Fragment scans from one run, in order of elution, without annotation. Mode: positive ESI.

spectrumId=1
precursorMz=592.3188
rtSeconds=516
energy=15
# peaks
- picco 226.289: 162
- picco 316.181: 168
- picco 318.019: 162
- picco 322.796: 371
- picco 345.188: 198
- picco 439.119: 168
- picco 443.938: 193
- picco 445.100: 254
- picco 456.399: 178
- picco 461.680: 188
- picco 479.697: 330
- picco 495.255: 162
- picco 511.319: 223
- picco 532.769: 614
- picco 575.371: 203
- picco 576.733: 213
- picco 576.985: 269
- picco 592.319: 999
END

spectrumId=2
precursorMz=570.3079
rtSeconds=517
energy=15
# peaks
- picco 100.951: 174
- picco 156.977: 232
- picco 171.081: 127
- picco 232.883: 143
- picco 276.836: 158
- picco 302.167: 190
- picco 342.809: 153
- picco 354.269: 158
- picco 377.053: 222
- picco 386.998: 259
- picco 390.002: 211
- picco 430.308: 137
- picco 430.981: 211
- picco 466.373: 243
- picco 471.752: 185
- picco 485.120: 354
- picco 525.229: 201
- picco 570.308: 999
END

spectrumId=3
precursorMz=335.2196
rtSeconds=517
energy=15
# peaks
- picco 109.099: 220
- picco 113.060: 637
- picco 116.071: 437
- picco 127.077: 187
- picco 130.065: 187
- picco 132.922: 325
- picco 144.041: 250
- picco 194.175: 387
- picco 201.163: 187
- picco 203.804: 225
- picco 222.018: 237
- picco 225.998: 337
- picco 254.209: 437
- picco 270.841: 325
- picco 293.754: 200
- picco 302.146: 275
- picco 320.108: 275
- picco 335.221: 999
END

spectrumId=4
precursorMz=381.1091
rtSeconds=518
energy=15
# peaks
- picco 120.885: 288
- picco 125.100: 749
- picco 152.994: 384
- picco 179.123: 423
- picco 184.889: 999
- picco 238.106: 288
- picco 258.793: 365
- picco 262.163: 653
- picco 266.141: 577
- picco 283.308: 288
- picco 326.839: 346
END

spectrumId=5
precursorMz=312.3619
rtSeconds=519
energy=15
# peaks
- picco 121.046: 62
- picco 169.867: 66
- picco 185.137: 73
- picco 185.901: 101
- picco 195.155: 54
- picco 197.208: 56
- picco 203.918: 71
- picco 220.022: 70
- picco 222.170: 58
- picco 226.196: 60
- picco 254.003: 70
- picco 254.170: 54
- picco 261.836: 58
- picco 268.728: 73
- picco 274.097: 66
- picco 278.854: 56
- picco 304.227: 60
- picco 312.362: 999
END

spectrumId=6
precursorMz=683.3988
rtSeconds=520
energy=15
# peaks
- picco 168.103: 50
- picco 309.291: 46
- picco 325.213: 65
- picco 393.368: 96
- picco 441.740: 53
- picco 480.399: 72
- picco 556.020: 71
- picco 600.370: 51
- picco 602.688: 51
- picco 637.059: 60
- picco 640.039: 72
- picco 658.474: 63
- picco 659.367: 122
- picco 659.691: 59
- picco 660.034: 54
- picco 661.067: 47
- picco 668.963: 72
- picco 683.398: 999
END

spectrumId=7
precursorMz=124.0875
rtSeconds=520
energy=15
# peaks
- picco 123.094: 999
END

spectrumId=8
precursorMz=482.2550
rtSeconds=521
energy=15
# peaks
- picco 162.908: 139
- picco 203.141: 119
- picco 222.903: 99
- picco 254.134: 99
- picco 272.075: 94
- picco 292.244: 208
- picco 302.006: 203
- picco 309.298: 119
- picco 311.293: 114
- picco 339.293: 312
- picco 340.288: 197
- picco 340.296: 999
- picco 341.288: 446
- picco 342.298: 178
- picco 347.069: 104
- picco 405.083: 109
- picco 416.931: 99
- picco 441.189: 99
END

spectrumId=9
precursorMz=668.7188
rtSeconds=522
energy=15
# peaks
- picco 198.980: 75
- picco 285.129: 95
- picco 462.737: 79
- picco 489.987: 85
- picco 506.604: 82
- picco 605.999: 92
- picco 624.375: 105
- picco 624.690: 286
- picco 624.702: 215
- picco 625.029: 777
- picco 625.314: 148
- picco 625.362: 138
- picco 626.999: 111
- picco 640.854: 92
- picco 650.450: 82
- picco 655.070: 128
- picco 659.714: 125
- picco 668.719: 999
END

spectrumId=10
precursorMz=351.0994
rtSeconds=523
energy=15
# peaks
- picco 111.928: 571
- picco 152.170: 856
- picco 200.849: 666
- picco 207.806: 555
- picco 213.048: 793
- picco 224.928: 761
- picco 259.787: 571
- picco 271.945: 682
- picco 272.728: 602
- picco 281.895: 777
- picco 288.304: 824
- picco 297.001: 587
- picco 297.260: 745
- picco 303.761: 555
- picco 310.382: 761
- picco 324.079: 999
- picco 333.835: 761
- picco 334.379: 555
END

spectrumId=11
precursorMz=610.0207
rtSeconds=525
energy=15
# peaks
- picco 198.872: 381
- picco 416.709: 219
- picco 448.120: 331
- picco 533.518: 243
- picco 533.750: 225
- picco 547.096: 393
- picco 547.963: 531
- picco 565.993: 569
- picco 566.008: 394
- picco 566.330: 368
- picco 566.996: 212
- picco 567.271: 593
- picco 578.377: 250
- picco 582.970: 262
- picco 586.315: 468
- picco 591.321: 231
- picco 592.102: 537
- picco 610.024: 999
END

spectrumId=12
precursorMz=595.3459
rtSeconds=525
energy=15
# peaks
- picco 127.037: 88
- picco 142.938: 48
- picco 153.021: 51
- picco 277.193: 46
- picco 381.762: 78
- picco 385.182: 156
- picco 516.294: 64
- picco 537.286: 76
- picco 551.656: 68
- picco 557.983: 115
- picco 563.178: 51
- picco 569.972: 90
- picco 572.327: 64
- picco 572.709: 64
- picco 574.534: 93
- picco 578.218: 105
- picco 586.198: 88
- picco 595.341: 999
END

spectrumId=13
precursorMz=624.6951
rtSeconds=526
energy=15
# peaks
- picco 184.887: 36
- picco 207.111: 54
- picco 218.959: 38
- picco 235.029: 42
- picco 243.116: 64
- picco 324.711: 36
- picco 406.192: 40
- picco 410.811: 38
- picco 415.281: 38
- picco 451.231: 91
- picco 461.398: 42
- picco 485.176: 40
- picco 514.932: 36
- picco 520.389: 58
- picco 570.020: 40
- picco 602.191: 147
- picco 606.783: 91
- picco 624.698: 999
END

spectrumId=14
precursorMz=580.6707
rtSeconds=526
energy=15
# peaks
- picco 165.089: 60
- picco 173.096: 65
- picco 185.080: 60
- picco 252.883: 63
- picco 260.114: 60
- picco 283.269: 110
- picco 302.147: 90
- picco 311.010: 78
- picco 311.294: 83
- picco 323.865: 70
- picco 375.930: 73
- picco 426.757: 63
- picco 449.273: 78
- picco 519.435: 93
- picco 522.294: 63
- picco 532.610: 80
- picco 537.316: 105
- picco 580.669: 999
END

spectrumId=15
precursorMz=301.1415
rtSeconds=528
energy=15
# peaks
- picco 147.190: 416
- picco 152.847: 224
- picco 153.062: 304
- picco 158.101: 235
- picco 158.866: 207
- picco 164.169: 224
- picco 173.016: 213
- picco 176.104: 197
- picco 179.198: 293
- picco 199.893: 208
- picco 212.862: 224
- picco 233.791: 310
- picco 260.176: 203
- picco 272.240: 213
- picco 288.141: 245
- picco 292.199: 208
- picco 293.307: 256
- picco 301.142: 999
END

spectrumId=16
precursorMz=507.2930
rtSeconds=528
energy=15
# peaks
- picco 103.985: 320
- picco 159.080: 204
- picco 173.046: 377
- picco 192.981: 273
- picco 217.080: 168
- picco 237.808: 147
- picco 242.876: 267
- picco 266.872: 173
- picco 314.219: 152
- picco 325.360: 215
- picco 331.187: 293
- picco 382.312: 257
- picco 440.760: 246
- picco 474.686: 220
- picco 485.357: 173
- picco 495.822: 173
- picco 507.287: 999
- picco 507.297: 934
END

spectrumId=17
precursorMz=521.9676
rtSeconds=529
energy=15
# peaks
- picco 104.106: 462
- picco 105.937: 215
- picco 177.051: 221
- picco 177.993: 169
- picco 184.072: 999
- picco 184.889: 241
- picco 214.106: 208
- picco 214.261: 176
- picco 256.990: 306
- picco 258.105: 163
- picco 320.030: 416
- picco 355.109: 169
- picco 385.096: 202
- picco 448.458: 228
- picco 463.222: 293
- picco 463.419: 169
- picco 482.160: 169
- picco 521.970: 800
END

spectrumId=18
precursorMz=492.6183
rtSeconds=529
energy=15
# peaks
- picco 145.935: 595
- picco 146.913: 680
- picco 168.834: 340
- picco 184.890: 531
- picco 192.987: 595
- picco 211.183: 468
- picco 213.115: 701
- picco 220.905: 446
- picco 227.202: 574
- picco 236.876: 319
- picco 243.117: 340
- picco 254.045: 425
- picco 313.212: 638
- picco 347.170: 361
- picco 360.168: 489
- picco 361.178: 489
- picco 397.942: 999
- picco 458.971: 850
END

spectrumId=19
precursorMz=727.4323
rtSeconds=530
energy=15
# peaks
- picco 179.109: 56
- picco 385.746: 58
- picco 407.178: 52
- picco 453.059: 66
- picco 519.015: 50
- picco 525.767: 72
- picco 533.815: 90
- picco 574.002: 92
- picco 574.913: 72
- picco 606.109: 94
- picco 611.331: 54
- picco 622.436: 72
- picco 623.826: 52
- picco 625.586: 60
- picco 661.401: 62
- picco 686.321: 56
- picco 695.052: 162
- picco 727.429: 999
END

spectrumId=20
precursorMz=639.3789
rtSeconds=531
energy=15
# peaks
- picco 100.910: 50
- picco 171.048: 57
- picco 182.114: 44
- picco 343.773: 40
- picco 351.285: 43
- picco 353.833: 47
- picco 372.122: 39
- picco 379.078: 41
- picco 426.689: 58
- picco 475.973: 57
- picco 508.347: 41
- picco 518.244: 50
- picco 557.410: 102
- picco 569.278: 40
- picco 578.655: 41
- picco 592.056: 58
- picco 639.374: 473
- picco 639.388: 999
END

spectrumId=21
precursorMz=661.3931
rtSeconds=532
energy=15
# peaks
- picco 240.242: 101
- picco 286.845: 63
- picco 348.878: 67
- picco 378.898: 82
- picco 381.060: 71
- picco 437.241: 56
- picco 477.230: 67
- picco 494.437: 62
- picco 568.017: 58
- picco 593.145: 69
- picco 596.237: 62
- picco 604.725: 54
- picco 626.088: 77
- picco 626.243: 80
- picco 628.820: 69
- picco 631.797: 95
- picco 655.667: 60
- picco 661.398: 999
END

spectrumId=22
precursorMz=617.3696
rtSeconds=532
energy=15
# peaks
- picco 184.893: 65
- picco 199.094: 76
- picco 284.817: 82
- picco 316.140: 53
- picco 317.038: 49
- picco 334.899: 62
- picco 343.261: 60
- picco 436.496: 67
- picco 490.126: 127
- picco 512.680: 65
- picco 529.633: 114
- picco 540.741: 45
- picco 544.289: 47
- picco 563.551: 60
- picco 578.277: 58
- picco 580.307: 62
- picco 600.346: 71
- picco 617.367: 999
END

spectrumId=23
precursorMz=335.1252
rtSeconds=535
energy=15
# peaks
- picco 185.092: 538
- picco 193.045: 692
- picco 200.866: 538
- picco 226.182: 922
- picco 231.190: 538
- picco 252.862: 960
- picco 295.169: 999
- picco 295.184: 653
- picco 320.254: 577
- picco 335.121: 538
END

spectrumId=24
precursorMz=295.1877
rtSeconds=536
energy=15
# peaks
- picco 111.055: 683
- picco 127.056: 521
- picco 157.067: 403
- picco 157.859: 263
- picco 159.102: 806
- picco 200.032: 491
- picco 209.138: 579
- picco 211.143: 438
- picco 245.915: 263
- picco 254.119: 263
- picco 257.987: 508
- picco 258.261: 561
- picco 288.269: 999
END

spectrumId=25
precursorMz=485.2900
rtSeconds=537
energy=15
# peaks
- picco 111.901: 999
- picco 199.097: 416
- picco 204.967: 395
- picco 268.964: 437
- picco 283.161: 479
- picco 287.148: 416
- picco 329.220: 520
- picco 375.199: 500
- picco 377.197: 728
- picco 394.961: 791
- picco 402.108: 916
- picco 426.147: 562
- picco 429.339: 437
- picco 439.852: 603
- picco 442.080: 812
- picco 443.255: 791
- picco 455.207: 520
- picco 485.292: 687
END

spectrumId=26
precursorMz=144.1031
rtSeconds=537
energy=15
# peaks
- picco 103.058: 633
- picco 133.064: 870
- picco 141.059: 369
- picco 144.103: 999
END

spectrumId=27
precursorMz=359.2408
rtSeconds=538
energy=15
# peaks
- picco 129.069: 117
- picco 184.885: 53
- picco 258.900: 42
- picco 267.104: 42
- picco 276.207: 50
- picco 317.104: 89
- picco 328.986: 78
- picco 350.400: 72
- picco 359.240: 999
END

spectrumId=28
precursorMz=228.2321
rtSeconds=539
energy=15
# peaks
- picco 102.089: 192
- picco 107.062: 205
- picco 107.977: 185
- picco 133.065: 179
- picco 150.823: 251
- picco 150.911: 192
- picco 153.838: 278
- picco 159.102: 284
- picco 159.136: 251
- picco 170.814: 298
- picco 176.846: 205
- picco 177.223: 232
- picco 185.180: 245
- picco 192.249: 311
- picco 200.114: 185
- picco 201.782: 265
- picco 215.141: 199
- picco 228.233: 999
END

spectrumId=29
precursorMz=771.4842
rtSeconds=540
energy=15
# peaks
- picco 199.095: 35
- picco 216.839: 20
- picco 296.865: 18
- picco 300.697: 18
- picco 331.174: 21
- picco 389.051: 42
- picco 462.207: 26
- picco 467.852: 23
- picco 481.881: 19
- picco 534.535: 18
- picco 542.893: 18
- picco 545.840: 19
- picco 595.319: 20
- picco 654.508: 20
- picco 684.488: 20
- picco 700.420: 29
- picco 752.443: 32
- picco 771.484: 999
END

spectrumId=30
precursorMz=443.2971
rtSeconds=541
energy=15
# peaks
- picco 100.969: 108
- picco 145.102: 196
- picco 163.793: 139
- picco 174.941: 139
- picco 180.901: 177
- picco 234.077: 108
- picco 248.052: 215
- picco 256.829: 279
- picco 294.032: 152
- picco 325.215: 165
- picco 332.027: 127
- picco 340.808: 146
- picco 362.823: 120
- picco 368.333: 146
- picco 375.178: 247
- picco 396.358: 310
- picco 401.808: 196
- picco 443.296: 999
END

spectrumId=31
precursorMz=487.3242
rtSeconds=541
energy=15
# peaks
- picco 118.999: 552
- picco 125.059: 207
- picco 163.179: 999
- picco 172.014: 342
- picco 190.046: 434
- picco 224.027: 237
- picco 226.951: 302
- picco 238.924: 210
- picco 253.050: 223
- picco 256.832: 276
- picco 291.059: 315
- picco 293.876: 210
- picco 361.214: 302
- picco 396.939: 223
- picco 398.392: 368
- picco 403.492: 302
- picco 420.373: 315
- picco 427.168: 263
END

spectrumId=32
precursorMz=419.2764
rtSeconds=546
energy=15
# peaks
- picco 138.984: 22
- picco 161.098: 20
- picco 184.126: 21
- picco 185.890: 12
- picco 218.046: 14
- picco 221.062: 22
- picco 282.881: 14
- picco 293.125: 13
- picco 293.136: 32
- picco 295.170: 18
- picco 317.295: 12
- picco 321.143: 14
- picco 333.168: 30
- picco 379.159: 12
- picco 383.329: 12
- picco 386.185: 24
- picco 408.297: 13
- picco 419.277: 999
END

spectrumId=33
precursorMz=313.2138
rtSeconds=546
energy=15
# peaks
- picco 113.978: 999
- picco 165.049: 351
- picco 167.088: 372
- picco 220.941: 411
- picco 226.168: 294
- picco 239.223: 372
- picco 241.136: 470
- picco 267.002: 294
- picco 268.269: 803
- picco 269.268: 372
- picco 274.113: 372
- picco 313.218: 315
END

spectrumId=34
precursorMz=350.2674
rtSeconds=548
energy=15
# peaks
- picco 115.092: 819
- picco 124.025: 676
- picco 125.926: 380
- picco 128.064: 779
- picco 145.064: 999
- picco 152.935: 919
- picco 156.042: 480
- picco 209.766: 340
- picco 211.153: 360
- picco 213.009: 639
- picco 223.810: 679
- picco 230.140: 559
- picco 273.875: 519
- picco 283.089: 639
- picco 308.221: 380
- picco 311.197: 440
- picco 316.194: 659
- picco 324.188: 340
END

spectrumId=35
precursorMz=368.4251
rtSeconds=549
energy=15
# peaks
- picco 140.108: 49
- picco 145.025: 33
- picco 185.890: 34
- picco 204.096: 64
- picco 225.048: 26
- picco 229.053: 26
- picco 255.248: 47
- picco 270.129: 45
- picco 272.051: 56
- picco 283.190: 24
- picco 310.311: 26
- picco 315.751: 40
- picco 326.019: 33
- picco 327.073: 24
- picco 338.163: 71
- picco 368.426: 999
END

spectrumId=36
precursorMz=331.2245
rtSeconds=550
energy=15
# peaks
- picco 132.979: 535
- picco 141.112: 999
- picco 152.110: 714
- picco 178.980: 856
- picco 189.115: 678
- picco 211.836: 571
- picco 213.982: 571
- picco 240.269: 571
- picco 241.267: 500
- picco 262.179: 642
- picco 264.173: 535
- picco 286.179: 963
END

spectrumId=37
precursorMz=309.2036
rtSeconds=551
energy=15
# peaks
- picco 105.028: 402
- picco 112.077: 819
- picco 135.043: 402
- picco 140.914: 458
- picco 150.088: 414
- picco 187.221: 513
- picco 187.949: 444
- picco 216.805: 430
- picco 218.118: 597
- picco 223.018: 402
- picco 223.116: 791
- picco 223.900: 999
- picco 234.012: 763
- picco 270.233: 500
- picco 273.285: 805
- picco 290.212: 527
- picco 300.100: 444
- picco 301.318: 541
END

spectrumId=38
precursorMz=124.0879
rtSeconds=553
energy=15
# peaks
- picco 112.309: 768
- picco 124.088: 999
END

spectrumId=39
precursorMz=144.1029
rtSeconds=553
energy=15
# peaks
- picco 124.480: 999
- picco 144.104: 752
END

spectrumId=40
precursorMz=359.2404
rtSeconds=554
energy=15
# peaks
- picco 133.055: 34
- picco 185.890: 39
- picco 191.005: 53
- picco 193.110: 35
- picco 197.097: 55
- picco 244.852: 48
- picco 263.736: 58
- picco 270.250: 39
- picco 274.076: 55
- picco 277.124: 39
- picco 286.020: 46
- picco 292.190: 32
- picco 294.148: 32
- picco 313.209: 57
- picco 322.150: 46
- picco 335.103: 34
- picco 341.361: 44
- picco 359.240: 999
END

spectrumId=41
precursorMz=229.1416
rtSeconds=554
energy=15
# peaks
- picco 123.085: 706
- picco 124.096: 468
- picco 133.066: 562
- picco 147.077: 718
- picco 148.113: 749
- picco 154.066: 618
- picco 157.104: 999
- picco 161.083: 780
- picco 164.928: 500
- picco 171.108: 562
- picco 175.124: 709
- picco 204.052: 468
END

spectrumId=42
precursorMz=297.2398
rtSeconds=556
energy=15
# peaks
- picco 107.001: 313
- picco 118.061: 313
- picco 138.137: 385
- picco 149.089: 297
- picco 153.901: 433
- picco 158.181: 537
- picco 178.941: 353
- picco 183.224: 361
- picco 200.233: 272
- picco 218.059: 257
- picco 221.776: 457
- picco 223.825: 513
- picco 230.026: 320
- picco 239.058: 313
- picco 240.292: 385
- picco 247.755: 361
- picco 248.940: 329
- picco 297.237: 999
END

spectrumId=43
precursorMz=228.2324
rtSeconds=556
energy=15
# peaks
- picco 100.959: 182
- picco 105.047: 197
- picco 109.949: 172
- picco 119.086: 182
- picco 126.070: 250
- picco 129.054: 129
- picco 136.105: 220
- picco 141.070: 159
- picco 157.100: 182
- picco 160.085: 144
- picco 161.110: 152
- picco 171.095: 205
- picco 185.100: 174
- picco 186.099: 197
- picco 200.141: 114
- picco 219.799: 212
- picco 228.233: 999
END

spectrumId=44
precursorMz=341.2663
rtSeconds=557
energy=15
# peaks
- picco 112.993: 57
- picco 172.916: 64
- picco 185.113: 41
- picco 201.106: 59
- picco 206.027: 46
- picco 213.117: 54
- picco 230.140: 85
- picco 232.873: 101
- picco 251.262: 62
- picco 256.124: 67
- picco 281.125: 77
- picco 283.088: 49
- picco 298.153: 39
- picco 301.077: 147
- picco 308.328: 72
- picco 338.123: 49
- picco 341.267: 999
END

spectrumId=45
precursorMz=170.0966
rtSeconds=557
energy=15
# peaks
- picco 106.068: 187
- picco 128.062: 134
- picco 131.058: 241
- picco 133.066: 134
- picco 152.065: 143
- picco 170.098: 999
END

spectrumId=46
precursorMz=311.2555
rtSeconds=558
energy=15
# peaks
- picco 123.936: 659
- picco 132.841: 659
- picco 137.020: 431
- picco 182.096: 449
- picco 186.912: 318
- picco 201.153: 748
- picco 204.796: 454
- picco 204.821: 999
- picco 207.083: 568
- picco 210.046: 384
- picco 225.128: 726
- picco 242.191: 318
- picco 247.243: 568
- picco 247.263: 454
- picco 251.834: 363
- picco 268.263: 409
- picco 281.055: 454
- picco 296.135: 659
END

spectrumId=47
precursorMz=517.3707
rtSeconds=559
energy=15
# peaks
- picco 133.118: 8
- picco 177.799: 9
- picco 191.185: 9
- picco 202.923: 9
- picco 203.107: 8
- picco 226.065: 8
- picco 226.181: 9
- picco 232.897: 10
- picco 255.189: 9
- picco 283.298: 10
- picco 332.826: 8
- picco 351.226: 10
- picco 381.732: 12
- picco 387.083: 12
- picco 408.676: 9
- picco 480.463: 8
- picco 496.697: 9
- picco 517.370: 999
END

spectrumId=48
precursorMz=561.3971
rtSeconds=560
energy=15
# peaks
- picco 171.121: 71
- picco 186.917: 73
- picco 200.865: 79
- picco 208.774: 68
- picco 224.031: 73
- picco 270.849: 79
- picco 297.069: 91
- picco 299.859: 76
- picco 312.327: 150
- picco 344.348: 86
- picco 376.682: 106
- picco 391.289: 99
- picco 396.818: 86
- picco 508.608: 155
- picco 518.795: 73
- picco 559.552: 73
- picco 561.390: 373
- picco 561.402: 999
END

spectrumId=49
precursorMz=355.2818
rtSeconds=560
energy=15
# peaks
- picco 120.081: 68
- picco 168.047: 102
- picco 181.064: 71
- picco 188.114: 56
- picco 201.115: 83
- picco 217.041: 56
- picco 277.154: 50
- picco 313.023: 81
- picco 313.115: 62
- picco 343.112: 68
- picco 355.281: 999
END

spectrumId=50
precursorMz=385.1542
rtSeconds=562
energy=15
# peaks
- picco 148.108: 278
- picco 163.074: 278
- picco 164.098: 631
- picco 167.090: 408
- picco 174.104: 519
- picco 184.889: 999
- picco 212.043: 297
- picco 244.846: 427
- picco 258.820: 445
- picco 282.875: 482
- picco 285.850: 371
- picco 312.227: 408
- picco 324.319: 594
- picco 343.128: 297
- picco 348.154: 594
- picco 348.294: 390
- picco 383.302: 427
END

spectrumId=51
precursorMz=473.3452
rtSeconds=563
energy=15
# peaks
- picco 142.938: 198
- picco 144.928: 340
- picco 148.912: 290
- picco 154.970: 199
- picco 158.798: 273
- picco 200.861: 407
- picco 229.070: 207
- picco 247.244: 265
- picco 268.850: 232
- picco 270.047: 290
- picco 270.979: 182
- picco 282.277: 240
- picco 344.817: 240
- picco 361.170: 265
- picco 396.666: 215
- picco 457.397: 240
- picco 473.339: 999
- picco 473.350: 758
END

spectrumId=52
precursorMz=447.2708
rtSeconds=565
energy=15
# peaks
- picco 149.022: 58
- picco 184.888: 64
- picco 238.885: 29
- picco 256.080: 36
- picco 267.225: 38
- picco 268.045: 34
- picco 284.076: 42
- picco 311.131: 28
- picco 311.257: 37
- picco 317.124: 31
- picco 346.080: 27
- picco 348.758: 31
- picco 361.166: 41
- picco 378.105: 27
- picco 385.342: 48
- picco 398.428: 49
- picco 412.196: 28
- picco 447.272: 999
END

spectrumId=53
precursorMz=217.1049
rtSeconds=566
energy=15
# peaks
- picco 109.012: 999
- picco 119.085: 547
- picco 130.051: 333
- picco 131.074: 737
- picco 143.073: 642
- picco 164.104: 952
- picco 174.077: 357
- picco 175.096: 357
- picco 186.068: 357
- picco 191.134: 523
- picco 204.075: 476
- picco 217.106: 357
END

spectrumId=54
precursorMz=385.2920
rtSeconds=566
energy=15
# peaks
- picco 134.019: 125
- picco 169.021: 130
- picco 184.884: 151
- picco 184.890: 182
- picco 184.959: 119
- picco 186.908: 135
- picco 282.122: 147
- picco 285.133: 119
- picco 320.781: 113
- picco 325.335: 260
- picco 331.150: 91
- picco 344.843: 130
- picco 347.752: 125
- picco 354.261: 147
- picco 357.198: 91
- picco 368.336: 113
- picco 371.178: 119
- picco 385.292: 999
END

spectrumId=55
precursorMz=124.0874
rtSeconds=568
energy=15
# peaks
- picco 102.051: 974
- picco 110.042: 475
- picco 114.838: 999
- picco 115.024: 350
- picco 115.951: 548
- picco 120.960: 450
- picco 121.075: 575
- picco 124.086: 843
END

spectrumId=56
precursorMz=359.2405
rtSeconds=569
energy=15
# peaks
- picco 119.084: 30
- picco 158.967: 28
- picco 160.062: 75
- picco 176.077: 50
- picco 180.895: 26
- picco 207.025: 33
- picco 216.161: 33
- picco 220.859: 50
- picco 224.115: 30
- picco 268.302: 30
- picco 355.766: 24
- picco 359.239: 999
END

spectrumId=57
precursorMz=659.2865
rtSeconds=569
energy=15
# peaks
- picco 152.120: 632
- picco 177.115: 498
- picco 238.949: 444
- picco 268.143: 794
- picco 349.661: 417
- picco 390.687: 350
- picco 427.093: 377
- picco 462.161: 471
- picco 476.275: 498
- picco 478.718: 350
- picco 523.281: 377
- picco 529.698: 404
- picco 551.576: 350
- picco 563.624: 390
- picco 570.386: 363
- picco 585.793: 484
- picco 659.281: 990
- picco 659.293: 999
END

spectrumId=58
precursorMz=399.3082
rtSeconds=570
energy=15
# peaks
- picco 123.078: 37
- picco 153.048: 78
- picco 155.974: 41
- picco 156.091: 49
- picco 163.039: 41
- picco 191.086: 39
- picco 209.008: 76
- picco 260.018: 37
- picco 271.978: 39
- picco 281.132: 46
- picco 283.267: 217
- picco 284.267: 39
- picco 357.149: 46
- picco 358.247: 103
- picco 370.216: 42
- picco 381.120: 42
- picco 383.164: 46
- picco 399.311: 999
END

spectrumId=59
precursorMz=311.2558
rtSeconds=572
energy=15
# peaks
- picco 117.993: 68
- picco 126.918: 60
- picco 142.081: 70
- picco 156.053: 64
- picco 162.872: 60
- picco 163.959: 72
- picco 171.205: 76
- picco 171.919: 60
- picco 183.881: 60
- picco 184.893: 76
- picco 206.776: 76
- picco 224.916: 66
- picco 241.213: 62
- picco 247.752: 60
- picco 262.241: 68
- picco 271.258: 66
- picco 276.751: 75
- picco 311.257: 999
END

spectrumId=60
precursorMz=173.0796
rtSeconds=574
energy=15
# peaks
- picco 107.063: 999
- picco 109.078: 384
- picco 115.054: 384
- picco 118.066: 365
- picco 119.059: 365
- picco 120.079: 365
- picco 127.056: 500
- picco 128.051: 442
- picco 129.042: 365
- picco 143.074: 692
- picco 144.079: 767
END

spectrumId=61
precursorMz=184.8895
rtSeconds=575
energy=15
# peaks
- picco 102.957: 999
- picco 116.058: 547
- picco 118.039: 928
- picco 131.074: 380
- picco 141.988: 539
- picco 148.085: 500
- picco 150.025: 428
- picco 152.112: 619
- picco 158.074: 761
- picco 160.100: 357
- picco 171.108: 333
END

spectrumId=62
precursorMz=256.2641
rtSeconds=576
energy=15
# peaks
- picco 105.962: 131
- picco 107.096: 182
- picco 129.157: 121
- picco 139.110: 100
- picco 143.061: 111
- picco 160.096: 93
- picco 168.056: 121
- picco 168.998: 93
- picco 176.885: 121
- picco 180.234: 100
- picco 180.806: 93
- picco 183.083: 125
- picco 185.968: 114
- picco 188.170: 96
- picco 198.184: 128
- picco 205.915: 100
- picco 222.942: 193
- picco 256.264: 999
END

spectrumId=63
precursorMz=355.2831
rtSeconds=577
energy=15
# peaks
- picco 147.091: 42
- picco 148.113: 60
- picco 168.026: 39
- picco 172.175: 130
- picco 188.151: 60
- picco 190.135: 52
- picco 197.922: 39
- picco 200.865: 49
- picco 209.114: 39
- picco 229.842: 88
- picco 243.119: 68
- picco 280.043: 133
- picco 287.122: 47
- picco 313.198: 49
- picco 320.227: 44
- picco 323.219: 49
- picco 328.085: 36
- picco 355.280: 999
END

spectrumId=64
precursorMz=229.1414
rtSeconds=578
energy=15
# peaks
- picco 121.088: 319
- picco 132.063: 510
- picco 134.099: 425
- picco 147.092: 510
- picco 156.880: 595
- picco 159.092: 374
- picco 160.110: 319
- picco 170.074: 617
- picco 172.084: 383
- picco 173.090: 404
- picco 182.100: 319
- picco 185.096: 340
- picco 187.111: 553
- picco 189.112: 298
- picco 196.123: 404
- picco 213.112: 319
- picco 216.114: 553
- picco 229.139: 999
END

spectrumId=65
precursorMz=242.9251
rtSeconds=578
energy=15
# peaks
- picco 129.072: 555
- picco 144.077: 528
- picco 144.082: 999
- picco 146.096: 730
- picco 159.088: 409
- picco 161.096: 409
- picco 163.124: 526
- picco 174.984: 526
- picco 187.125: 438
- picco 199.134: 818
- picco 201.114: 759
END

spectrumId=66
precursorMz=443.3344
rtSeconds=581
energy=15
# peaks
- picco 106.948: 215
- picco 158.964: 99
- picco 174.988: 111
- picco 222.908: 111
- picco 224.030: 134
- picco 241.989: 98
- picco 260.192: 93
- picco 260.822: 140
- picco 299.163: 111
- picco 310.151: 151
- picco 311.289: 105
- picco 318.198: 111
- picco 325.014: 180
- picco 347.842: 93
- picco 360.166: 111
- picco 383.176: 93
- picco 404.753: 204
- picco 443.331: 999
END

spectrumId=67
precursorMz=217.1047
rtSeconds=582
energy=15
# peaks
- picco 123.089: 308
- picco 127.055: 173
- picco 128.065: 197
- picco 132.056: 382
- picco 136.027: 382
- picco 137.107: 207
- picco 137.924: 284
- picco 143.045: 185
- picco 153.061: 197
- picco 175.099: 173
- picco 176.080: 210
- picco 186.123: 358
- picco 189.092: 296
- picco 191.993: 333
- picco 200.102: 173
- picco 217.104: 999
END

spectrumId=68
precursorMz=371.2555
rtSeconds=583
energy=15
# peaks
- picco 130.065: 428
- picco 185.978: 592
- picco 196.000: 388
- picco 198.058: 469
- picco 268.264: 347
- picco 312.296: 306
- picco 326.205: 571
- picco 332.262: 999
END

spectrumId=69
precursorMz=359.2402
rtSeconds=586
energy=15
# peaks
- picco 140.993: 71
- picco 158.032: 59
- picco 158.967: 52
- picco 160.102: 46
- picco 163.087: 29
- picco 163.116: 34
- picco 210.264: 29
- picco 224.031: 99
- picco 226.211: 42
- picco 232.214: 50
- picco 268.301: 84
- picco 276.305: 36
- picco 282.839: 55
- picco 292.132: 48
- picco 317.077: 31
- picco 322.160: 52
- picco 344.064: 42
- picco 359.239: 999
END

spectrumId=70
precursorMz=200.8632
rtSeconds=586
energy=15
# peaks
- picco 103.052: 437
- picco 119.072: 500
- picco 120.055: 718
- picco 122.085: 999
- picco 131.071: 937
- picco 132.066: 527
- picco 146.095: 843
- picco 149.088: 593
- picco 157.089: 656
- picco 161.111: 624
- picco 163.095: 780
- picco 173.109: 874
- picco 174.102: 718
- picco 186.130: 531
END

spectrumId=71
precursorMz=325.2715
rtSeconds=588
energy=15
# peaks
- picco 108.998: 89
- picco 124.088: 102
- picco 126.849: 99
- picco 128.039: 97
- picco 178.971: 151
- picco 186.219: 133
- picco 194.129: 112
- picco 198.070: 120
- picco 198.177: 86
- picco 210.101: 104
- picco 230.850: 94
- picco 234.255: 97
- picco 251.159: 138
- picco 274.720: 117
- picco 291.710: 112
- picco 303.031: 102
- picco 305.211: 104
- picco 325.271: 999
END

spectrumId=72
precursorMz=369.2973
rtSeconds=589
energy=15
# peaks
- picco 124.039: 461
- picco 136.062: 286
- picco 166.987: 300
- picco 173.028: 259
- picco 182.056: 409
- picco 207.144: 327
- picco 241.045: 368
- picco 258.100: 245
- picco 265.146: 232
- picco 283.262: 341
- picco 284.871: 232
- picco 291.139: 300
- picco 304.851: 259
- picco 330.954: 463
- picco 342.102: 409
- picco 353.402: 395
- picco 364.782: 327
- picco 369.294: 999
END

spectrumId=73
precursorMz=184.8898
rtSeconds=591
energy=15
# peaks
- picco 102.034: 678
- picco 129.069: 999
- picco 157.240: 850
- picco 157.363: 785
END

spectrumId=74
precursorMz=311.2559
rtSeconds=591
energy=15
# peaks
- picco 137.109: 749
- picco 143.085: 999
- picco 149.104: 824
- picco 184.098: 375
- picco 184.891: 874
- picco 185.117: 649
- picco 195.138: 475
- picco 200.860: 375
- picco 234.136: 375
- picco 255.164: 575
- picco 268.259: 774
- picco 272.168: 500
- picco 282.229: 450
- picco 296.331: 699
- picco 311.252: 375
END

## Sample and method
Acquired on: Waters SYNAPT G2-S
